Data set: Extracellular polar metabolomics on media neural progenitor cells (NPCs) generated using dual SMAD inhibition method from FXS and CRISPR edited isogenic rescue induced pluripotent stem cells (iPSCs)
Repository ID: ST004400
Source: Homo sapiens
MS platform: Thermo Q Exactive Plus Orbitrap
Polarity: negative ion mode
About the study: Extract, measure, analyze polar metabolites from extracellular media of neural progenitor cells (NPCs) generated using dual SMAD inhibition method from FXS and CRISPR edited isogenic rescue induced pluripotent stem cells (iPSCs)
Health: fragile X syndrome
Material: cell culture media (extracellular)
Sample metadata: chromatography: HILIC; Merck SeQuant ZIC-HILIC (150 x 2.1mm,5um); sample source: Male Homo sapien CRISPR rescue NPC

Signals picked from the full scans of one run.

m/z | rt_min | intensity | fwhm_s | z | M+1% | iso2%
209.934 | 14.66 | 6.9e4 | 98 | - | - | -
184.937 | 14.66 | 6.2e4 | 71 | - | - | -
544.847 | 14.69 | 2.1e5 | 164 | - | - | -
94.971 | 14.71 | 7.7e4 | 19 | - | - | -
163.049 | 14.71 | 5.8e4 | 17 | - | - | -
79.029 | 14.73 | 6.6e4 | 19 | - | - | -
94.976 | 14.75 | 1.2e5 | 6 | - | - | -
154.050 | 14.78 | 7.0e4 | 155 | - | - | -
76.990 | 14.83 | 6.6e4 | 19 | - | - | -
220.084 | 14.83 | 5.9e4 | 16 | - | - | -
150.041 | 14.83 | 5.9e4 | 12 | - | - | -
164.071 | 14.85 | 8.0e4 | 64 | - | - | -
133.051 | 14.88 | 6.1e5 | 17 | - | - | -
94.003 | 14.88 | 2.2e5 | 32 | - | - | -
205.072 | 14.88 | 1.5e5 | 26 | - | - | -
213.089 | 14.88 | 1.5e5 | 17 | - | - | -
228.089 | 14.88 | 1.5e5 | 46 | - | - | -
132.019 | 14.88 | 1.3e5 | 64 | - | - | -
162.078 | 14.88 | 1.3e5 | 19 | - | - | -
94.982 | 14.88 | 1.1e5 | 16 | - | - | -
95.012 | 14.88 | 1.1e5 | 133 | - | - | -
204.088 | 14.88 | 1.1e5 | 14 | - | - | -
104.024 | 14.88 | 1.1e5 | 9 | - | - | -
123.030 | 14.88 | 8.9e4 | 17 | - | - | -
190.061 | 14.88 | 8.8e4 | 12 | - | - | -
170.046 | 14.88 | 8.5e4 | 110 | - | - | -
126.030 | 14.88 | 7.8e4 | 12 | - | - | -
189.041 | 14.88 | 7.8e4 | 14 | - | - | -
141.029 | 14.88 | 7.5e4 | 22 | - | - | -
219.088 | 14.88 | 7.4e4 | 10 | - | - | -
192.077 | 14.88 | 7.2e4 | 12 | - | - | -
212.057 | 14.88 | 7.2e4 | 13 | - | - | -
188.093 | 14.88 | 6.7e4 | 12 | - | - | -
153.066 | 14.88 | 6.4e4 | 10 | - | - | -
207.051 | 14.88 | 6.3e4 | 9 | - | - | -
137.071 | 14.88 | 5.9e4 | 14 | - | - | -
545.847 | 14.88 | 7.1e4 | 171 | - | - | -
95.060 | 14.90 | 6.2e4 | 56 | - | - | -
142.040 | 14.92 | 1.1e5 | 64 | - | - | -
177.041 | 14.92 | 9.7e4 | 59 | - | - | -
180.077 | 14.92 | 7.2e4 | 32 | - | - | -
130.035 | 14.92 | 7.1e4 | 85 | - | - | -
141.066 | 14.92 | 6.8e4 | 71 | - | - | -
133.050 | 14.95 | 5.1e5 | 12 | - | - | -
140.045 | 14.95 | 1.5e5 | 61 | - | - | -
147.030 | 14.95 | 1.4e5 | 19 | - | - | -
172.051 | 14.95 | 8.9e4 | 39 | - | - | -
199.073 | 14.95 | 8.8e4 | 82 | - | - | -
217.073 | 14.95 | 8.6e4 | 14 | - | - | -
176.082 | 14.95 | 7.8e4 | 13 | - | - | -
102.026 | 14.95 | 7.5e4 | 51 | - | - | -
155.045 | 14.95 | 7.1e4 | 65 | - | - | -
135.030 | 14.97 | 1.8e5 | 7 | - | - | -
94.982 | 14.97 | 1.3e5 | 14 | - | - | -
98.035 | 14.97 | 1.2e5 | 30 | - | - | -
76.003 | 14.97 | 1.1e5 | 19 | - | - | -
137.046 | 14.97 | 9.8e4 | 39 | - | - | -
185.046 | 14.97 | 8.8e4 | 32 | - | - | -
165.077 | 14.97 | 8.5e4 | 56 | - | - | -
84.019 | 14.97 | 8.1e4 | 23 | - | - | -
94.040 | 14.97 | 7.8e4 | 12 | - | - | -
106.980 | 14.97 | 5.9e4 | 19 | - | - | -
135.029 | 15.04 | 1.4e5 | 6 | - | - | -
78.958 | 15.07 | 6.2e4 | 48 | - | - | -
76.990 | 15.07 | 6.0e4 | 45 | - | - | -
209.009 | 15.09 | 5.8e4 | 23 | - | - | -
499.150 | 15.10 | 7.9e4 | 170 | - | - | -
203.093 | 15.12 | 7.6e4 | 16 | - | - | -
156.056 | 15.12 | 6.8e4 | 10 | - | - | -
196.909 | 15.12 | 6.1e4 | 29 | - | - | -
135.030 | 15.14 | 1.3e5 | 10 | - | - | -
199.073 | 15.14 | 8.0e4 | 7 | - | - | -
96.044 | 15.14 | 7.3e4 | 58 | - | - | -
167.045 | 15.14 | 6.9e4 | 12 | - | - | -
111.044 | 15.14 | 6.4e4 | 78 | - | - | -
153.066 | 15.14 | 6.2e4 | 12 | - | - | -
104.024 | 15.14 | 6.1e4 | 6 | - | - | -
315.849 | 15.21 | 1.0e5 | 81 | - | - | -
125.899 | 15.21 | 6.8e4 | 10 | - | - | -
134.041 | 15.21 | 6.2e4 | 25 | - | - | -
147.030 | 15.26 | 9.3e4 | 14 | - | - | -
84.019 | 15.26 | 6.5e4 | 12 | - | - | -
153.066 | 15.26 | 6.2e4 | 29 | - | - | -
91.039 | 15.26 | 6.0e4 | 55 | - | - | -
133.051 | 15.29 | 4.4e5 | 25 | - | - | -
135.030 | 15.29 | 1.5e5 | 10 | - | - | -
213.078 | 15.29 | 9.3e4 | 142 | - | - | -
211.073 | 15.29 | 8.1e4 | 35 | - | - | -
142.040 | 15.29 | 8.0e4 | 22 | - | - | -
204.088 | 15.29 | 7.1e4 | 16 | - | - | -
126.030 | 15.29 | 6.4e4 | 22 | - | - | -
207.051 | 15.29 | 6.2e4 | 48 | - | - | -
212.057 | 15.29 | 6.1e4 | 13 | - | - | -
254.884 | 15.33 | 8.4e4 | 120 | - | - | -
272.894 | 15.33 | 6.2e4 | 97 | - | - | -
133.050 | 15.38 | 4.5e5 | 14 | 1 | 10 | -
137.046 | 15.38 | 1.0e5 | 25 | - | - | -
176.082 | 15.38 | 6.8e4 | 9 | - | - | -
167.057 | 15.38 | 6.5e4 | 113 | - | - | -
97.003 | 15.38 | 6.1e4 | 26 | - | - | -
326.188 | 15.41 | 9.1e4 | 180 | - | - | -
135.029 | 15.43 | 1.3e5 | 6 | - | - | -
89.013 | 15.43 | 1.1e5 | 16 | - | - | -
172.051 | 15.43 | 7.6e4 | 9 | - | - | -
199.073 | 15.43 | 6.4e4 | 7 | - | - | -
105.935 | 15.45 | 1.4e5 | 80 | - | - | -
125.899 | 15.45 | 7.6e4 | 12 | - | - | -
107.933 | 15.45 | 6.7e4 | 74 | - | - | -
123.901 | 15.48 | 1.5e5 | 77 | - | - | -
152.001 | 15.48 | 1.0e5 | 36 | - | - | -
170.081 | 15.53 | 5.8e4 | 51 | - | - | -
641.835 | 15.53 | 7.1e4 | 156 | - | - | -
407.891 | 15.53 | 5.9e4 | 7 | - | - | -
94.982 | 15.55 | 1.2e5 | 17 | - | - | -
642.833 | 15.55 | 5.9e4 | 151 | - | - | -
133.050 | 15.57 | 4.1e5 | 33 | - | - | -
212.094 | 15.57 | 7.6e4 | 9 | - | - | -
135.030 | 15.60 | 1.4e5 | 6 | - | - | -
147.030 | 15.60 | 1.0e5 | 29 | - | - | -
146.054 | 15.60 | 5.9e4 | 6 | - | - | -
125.899 | 15.67 | 5.8e4 | 17 | - | - | -
588.854 | 15.68 | 5.9e4 | 90 | - | - | -
96.959 | 15.70 | 6.7e4 | 45 | - | - | -
565.854 | 15.70 | 6.1e4 | 133 | - | - | -
311.169 | 15.72 | 4.7e5 | 183 | - | - | -
139.937 | 15.72 | 8.0e4 | 127 | - | - | -
134.959 | 15.72 | 6.7e4 | 38 | - | - | -
217.073 | 15.72 | 6.7e4 | 7 | - | - | -
176.082 | 15.72 | 6.3e4 | 6 | - | - | -
107.049 | 15.72 | 6.1e4 | 7 | - | - | -
137.939 | 15.74 | 4.2e5 | 146 | - | - | -
640.836 | 15.74 | 1.9e5 | 146 | - | - | -
339.200 | 15.74 | 1.9e5 | 184 | - | - | -
135.030 | 15.74 | 1.8e5 | 12 | - | - | -
114.935 | 15.74 | 8.5e4 | 77 | - | - | -
199.073 | 15.74 | 7.1e4 | 17 | - | - | -
211.073 | 15.77 | 7.0e4 | 17 | - | - | -
97.003 | 15.77 | 6.7e4 | 16 | - | - | -
94.982 | 15.82 | 1.0e5 | 19 | - | - | -
485.134 | 15.82 | 8.3e4 | 161 | - | - | -
79.029 | 15.82 | 7.3e4 | 16 | - | - | -
76.003 | 15.84 | 8.8e4 | 16 | - | - | -
153.030 | 15.84 | 7.2e4 | 75 | - | - | -
157.030 | 15.84 | 6.4e4 | 110 | - | - | -
104.024 | 15.84 | 6.1e4 | 13 | - | - | -
155.035 | 15.84 | 5.9e4 | 9 | - | - | -
312.172 | 15.86 | 9.2e4 | 179 | - | - | -
94.975 | 15.89 | 5.8e4 | 7 | - | - | -
135.030 | 15.91 | 1.5e5 | 6 | - | - | -
94.983 | 15.91 | 1.2e5 | 10 | - | - | -
165.077 | 15.91 | 7.9e4 | 19 | - | - | -
152.034 | 15.91 | 5.9e4 | 36 | - | - | -
147.030 | 15.94 | 1.2e5 | 10 | - | - | -
100.003 | 15.94 | 7.5e4 | 32 | - | - | -
185.046 | 15.94 | 6.7e4 | 17 | - | - | -
170.046 | 15.94 | 5.8e4 | 9 | - | - | -
407.891 | 15.94 | 6.9e4 | 9 | - | - | -
153.055 | 15.96 | 6.7e4 | 122 | - | - | -
74.992 | 15.98 | 2.9e5 | 28 | - | - | -
133.051 | 16.03 | 4.3e5 | 23 | 1 | 10 | -
134.041 | 16.03 | 6.3e4 | 26 | - | - | -
135.030 | 16.06 | 2.1e5 | 9 | - | - | -
141.029 | 16.06 | 6.5e4 | 7 | - | - | -
168.066 | 16.06 | 5.8e4 | 7 | - | - | -
133.050 | 16.08 | 4.8e5 | 13 | - | - | -
76.990 | 16.13 | 6.0e4 | 26 | - | - | -
173.969 | 16.15 | 6.1e4 | 33 | - | - | -
211.073 | 16.23 | 8.4e4 | 23 | - | - | -
199.073 | 16.23 | 7.2e4 | 26 | - | - | -
79.029 | 16.23 | 6.5e4 | 10 | - | - | -
133.051 | 16.25 | 4.8e5 | 13 | - | - | -
155.035 | 16.25 | 7.6e4 | 9 | - | - | -
136.014 | 16.25 | 7.5e4 | 7 | - | - | -
194.914 | 16.25 | 7.4e4 | 10 | - | - | -
215.093 | 16.25 | 6.6e4 | 13 | - | - | -
192.077 | 16.25 | 6.0e4 | 7 | - | - | -
94.983 | 16.27 | 9.0e4 | 10 | - | - | -
94.971 | 16.27 | 8.6e4 | 9 | - | - | -
97.003 | 16.27 | 8.3e4 | 10 | - | - | -
220.084 | 16.30 | 5.9e4 | 12 | - | - | -
133.050 | 16.35 | 5.0e5 | 7 | - | - | -
194.895 | 16.35 | 1.1e5 | 22 | - | - | -
173.969 | 16.39 | 6.1e4 | 6 | - | - | -
